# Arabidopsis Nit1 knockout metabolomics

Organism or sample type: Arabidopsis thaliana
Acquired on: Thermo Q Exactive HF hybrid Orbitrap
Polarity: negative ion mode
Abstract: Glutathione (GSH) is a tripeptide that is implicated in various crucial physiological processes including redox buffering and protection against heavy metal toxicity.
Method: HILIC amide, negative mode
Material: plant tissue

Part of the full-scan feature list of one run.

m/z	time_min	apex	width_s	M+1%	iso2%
91.002	7.27	1.7e6	8	-	-
131.034	7.27	9.3e5	5	-	-
215.103	7.27	2.4e5	3	-	-
100.932	7.28	8.9e5	5	-	-
145.949	7.28	4.6e5	8	-	-
158.045	7.29	3.4e6	18	8	-
255.072	7.29	2.0e6	10	9	-
148.043	7.29	1.9e6	2	-	-
259.049	7.29	1.8e6	2	7	5
338.110	7.29	1.1e6	12	-	-
146.965	7.29	9.8e5	4	-	-
223.065	7.29	8.6e5	10	11	-
85.028	7.29	7.0e5	3	-	-
209.009	7.29	6.6e5	3	10	-
174.076	7.29	6.2e5	9	8	-
155.009	7.29	6.1e5	2	-	-
129.975	7.29	5.2e5	7	-	-
147.065	7.29	4.1e5	18	-	-
111.019	7.29	3.7e5	2	-	-
95.013	7.29	3.5e5	4	-	-
78.985	7.29	3.2e5	2	-	-
112.039	7.29	2.4e5	17	-	-
239.020	7.30	3.2e5	2	-	-
340.125	7.31	1.7e6	3	15	-
111.008	7.31	6.0e5	6	-	-
87.007	7.31	9.5e5	3	-	-
227.019	7.31	4.6e5	4	10	-
91.002	7.33	1.7e6	7	-	-
95.013	7.33	5.0e5	2	15	-
403.125	7.34	5.6e5	3	25	-
219.077	7.34	3.5e5	3	-	-
384.097	7.34	3.0e5	3	17	-
399.141	7.34	2.9e5	2	-	-
201.088	7.34	2.8e5	3	-	-
228.033	7.34	2.9e5	2	-	-
176.002	7.35	6.4e5	5	-	-
385.114	7.36	2.9e6	3	19	-
194.049	7.36	8.3e5	12	-	-
469.076	7.36	4.0e5	3	-	-
344.099	7.36	3.8e5	2	12	-
179.046	7.36	3.4e5	7	-	-
374.113	7.36	3.0e5	11	-	-
453.102	7.36	3.0e5	2	-	-
356.066	7.36	2.9e5	4	-	-
264.073	7.38	2.7e5	15	-	-
231.098	7.38	2.7e5	3	-	-
471.151	7.38	9.0e5	5	24	-
339.112	7.38	3.9e5	4	18	-
169.040	7.38	3.7e5	2	-	-
226.035	7.38	3.1e5	3	-	-
315.072	7.39	1.1e6	3	16	-
91.003	7.40	1.6e6	2	-	-
142.050	7.40	8.9e5	3	-	-
322.115	7.40	8.1e5	3	13	-
95.013	7.41	8.5e5	5	-	-
233.030	7.41	7.8e5	3	-	-
553.142	7.41	4.1e5	2	13	-
218.049	7.41	2.4e5	2	-	-
323.080	7.41	2.4e5	2	-	-
85.028	7.42	1.8e6	7	-	-
73.028	7.42	4.2e5	10	-	-
149.045	7.43	3.9e6	11	8	-
131.034	7.43	3.6e6	9	5	-
173.008	7.43	2.0e6	19	7	-
203.056	7.43	1.6e6	3	-	-
129.018	7.43	1.2e6	15	-	-
370.064	7.43	1.2e6	5	16	-
244.119	7.43	1.0e6	8	-	-
191.019	7.43	9.9e5	18	-	-
154.998	7.43	9.4e5	10	9	-
163.024	7.43	8.3e5	16	-	-
165.040	7.43	5.4e5	10	-	-
299.098	7.43	5.0e5	9	-	-
60.513	7.43	4.7e5	9	-	-
83.013	7.43	4.3e5	9	-	-
353.073	7.43	4.3e5	10	20	-
104.034	7.43	3.8e5	4	-	-
403.125	7.43	3.6e5	3	-	-
356.121	7.43	3.1e5	3	-	-
223.025	7.43	2.9e5	5	-	-
145.061	7.43	2.9e5	2	-	-
327.130	7.43	2.7e5	4	-	-
60.514	7.43	2.5e5	10	-	-
100.932	7.44	1.4e6	4	-	-
115.920	7.44	3.1e5	18	-	-
115.039	7.44	2.5e5	9	-	-
87.007	7.44	2.1e6	5	3	16
99.008	7.44	1.2e6	15	4	4
129.975	7.45	7.9e5	9	-	-
125.023	7.45	7.2e5	5	-	-
144.922	7.45	4.1e5	18	-	-
97.028	7.45	3.1e5	11	-	-
368.120	7.45	2.6e5	10	-	-
188.056	7.46	3.5e6	11	8	-
340.125	7.46	3.4e6	2	14	-
142.998	7.46	2.0e6	8	-	-
313.114	7.46	1.9e6	19	13	-
193.053	7.46	1.6e6	5	6	10
146.965	7.46	1.3e6	8	-	-
373.118	7.46	1.1e6	4	-	-
383.065	7.46	7.8e5	6	-	-
283.078	7.46	7.3e5	24	-	-
367.105	7.46	4.7e5	5	-	-
202.072	7.46	4.6e5	9	-	-
179.101	7.46	3.4e5	9	-	-
207.029	7.46	3.3e5	6	-	-
401.076	7.46	2.9e5	5	-	-
337.151	7.46	2.9e5	4	-	-
117.018	7.46	2.4e5	15	-	-
128.958	7.48	2.0e6	4	3	-
131.034	7.49	2.6e6	5	-	-
128.958	7.50	1.5e6	3	4	-
358.099	7.50	7.2e5	4	-	-
341.109	7.50	4.4e5	4	20	-
330.104	7.50	2.7e5	4	-	-
100.932	7.52	1.1e6	6	-	-
299.077	7.53	9.0e5	3	14	-
144.077	7.53	3.1e5	3	-	-
175.060	7.53	2.6e5	2	-	-
226.996	7.53	1.5e6	2	7	28
236.005	7.53	1.0e6	3	8	-
518.045	7.53	4.0e5	3	20	14
534.019	7.53	3.5e5	3	-	-
303.036	7.53	3.5e5	3	-	-
146.965	7.54	1.7e6	6	-	-
272.063	7.54	1.5e6	3	6	-
352.125	7.54	7.0e5	4	11	-
245.043	7.54	4.0e5	2	-	-
363.116	7.54	3.5e5	2	-	-
208.985	7.54	2.4e5	4	-	-
115.002	7.55	2.6e5	4	-	-
172.061	7.56	7.8e5	4	9	-
260.003	7.56	3.2e5	3	-	-
359.099	7.56	2.6e5	3	-	-
105.018	7.57	3.1e6	1	-	-
142.998	7.57	2.0e6	8	5	-
99.008	7.57	9.5e5	9	5	-
174.016	7.57	4.8e5	2	-	-
234.023	7.57	4.4e5	2	11	-
174.982	7.57	2.8e5	2	-	-
248.960	7.59	2.0e6	4	7	-
316.948	7.59	1.4e6	4	7	-
384.936	7.59	7.8e5	4	-	-
452.923	7.59	6.5e5	3	-	-
520.911	7.59	3.7e5	3	-	-
588.898	7.59	2.9e5	3	-	-
180.972	7.60	1.3e6	4	-	-
91.002	7.61	1.7e6	14	-	-
504.029	7.61	1.6e6	6	20	13
278.032	7.61	1.0e6	5	-	-
243.012	7.61	9.2e5	7	10	-
384.080	7.61	4.2e5	4	-	-
223.028	7.61	4.1e5	4	-	-
102.027	7.61	3.6e5	5	-	-
572.017	7.61	3.6e5	6	-	-
231.048	7.61	3.5e5	4	-	-
332.982	7.61	3.3e5	5	-	-
338.074	7.61	3.1e5	3	-	-
346.019	7.61	2.6e5	6	-	-
217.033	7.62	2.4e6	4	-	-
181.071	7.62	1.7e6	5	-	-
196.022	7.62	8.4e5	5	-	-
184.058	7.62	5.2e5	4	-	-
182.043	7.62	4.6e5	3	-	-
176.020	7.62	3.3e5	3	-	-
178.047	7.62	2.7e5	4	-	-
116.071	7.63	1.1e6	6	-	-
296.135	7.63	1.0e6	4	17	-
95.013	7.63	1.0e6	5	-	-
125.023	7.63	6.4e5	5	-	-
83.013	7.63	5.0e5	7	-	-
343.125	7.64	3.5e6	4	18	-
209.066	7.64	2.9e6	6	8	3
297.119	7.64	2.4e6	5	13	-
294.120	7.64	9.8e5	3	12	-
341.109	7.64	5.1e5	6	-	-
361.067	7.64	5.0e5	3	47	-
390.054	7.64	4.3e5	6	-	-
383.066	7.64	4.0e5	2	-	-
255.072	7.64	3.4e5	2	-	-
102.018	7.64	3.1e5	2	-	-
97.028	7.64	2.9e5	5	-	-
168.033	7.65	3.9e6	2	-	-
133.050	7.65	2.2e6	2	-	-
133.066	7.65	2.1e6	2	-	-
422.026	7.65	2.0e6	3	17	18
146.045	7.65	1.8e6	2	-	-
85.028	7.65	1.8e6	7	-	-
309.113	7.65	1.4e6	7	17	-
172.097	7.65	1.2e6	5	-	-
313.130	7.65	1.2e6	2	-	-
299.098	7.65	1.2e6	2	-	-
326.110	7.65	1.1e6	2	-	-
207.051	7.65	7.7e5	6	-	-
293.099	7.65	7.0e5	2	-	-
301.060	7.65	4.4e5	2	-	-
219.051	7.65	4.3e5	3	-	-
401.112	7.65	4.3e5	2	-	-
142.050	7.65	3.9e5	4	-	-
117.018	7.65	3.9e5	6	-	-
